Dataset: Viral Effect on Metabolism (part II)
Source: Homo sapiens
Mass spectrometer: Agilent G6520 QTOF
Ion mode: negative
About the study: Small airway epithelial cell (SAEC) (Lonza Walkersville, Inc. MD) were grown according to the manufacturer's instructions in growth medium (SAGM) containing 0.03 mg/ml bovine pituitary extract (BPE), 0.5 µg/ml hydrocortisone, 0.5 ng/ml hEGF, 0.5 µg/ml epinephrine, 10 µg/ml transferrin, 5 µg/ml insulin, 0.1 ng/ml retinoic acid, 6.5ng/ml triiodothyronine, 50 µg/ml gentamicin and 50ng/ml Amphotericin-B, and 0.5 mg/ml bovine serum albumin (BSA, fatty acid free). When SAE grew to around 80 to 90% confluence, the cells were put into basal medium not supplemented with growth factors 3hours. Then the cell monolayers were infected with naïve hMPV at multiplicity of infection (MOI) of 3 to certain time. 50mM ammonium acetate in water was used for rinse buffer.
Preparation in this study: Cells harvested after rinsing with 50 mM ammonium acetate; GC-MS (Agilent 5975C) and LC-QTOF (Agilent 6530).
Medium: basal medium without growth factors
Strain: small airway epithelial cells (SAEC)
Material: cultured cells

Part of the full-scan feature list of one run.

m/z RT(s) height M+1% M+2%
248.052 363 1.4e3 - -
194.985 364 1.1e3 - -
135.971 364 1.1e3 - -
756.476 365 1.9e3 - -
781.479 365 1.4e3 - -
210.918 369 1.0e3 - -
754.462 370 2.4e3 59 -
248.056 371 1.3e3 - -
235.000 371 1.1e3 - -
112.986 371 1.0e3 - -
255.025 372 2.0e3 - -
242.176 372 1.1e3 - -
802.558 373 1.9e3 - -
800.540 373 1.6e3 54 -
731.470 373 1.0e3 - -
233.001 374 2.5e3 - -
291.101 374 1.3e3 - -
730.464 376 2.1e3 - -
174.059 376 2.0e3 - -
265.031 376 9.9e2 - -
276.049 378 1.5e3 - -
271.012 378 1.3e3 - -
248.047 379 1.8e3 - -
352.854 379 1.3e3 - -
132.936 379 1.3e3 - -
242.176 379 1.2e3 - -
263.104 379 1.1e3 - -
432.263 379 1.1e3 - -
731.464 379 1.0e3 - -
285.267 379 9.9e2 - -
269.043 380 1.9e3 - -
257.045 380 1.8e3 - -
165.025 380 1.0e3 - -
448.262 381 1.0e3 - -
122.968 382 2.6e3 - -
204.913 382 1.8e3 - -
327.013 382 1.2e3 - -
347.012 382 1.2e3 - -
327.017 383 1.1e3 - -
115.076 384 2.4e3 - -
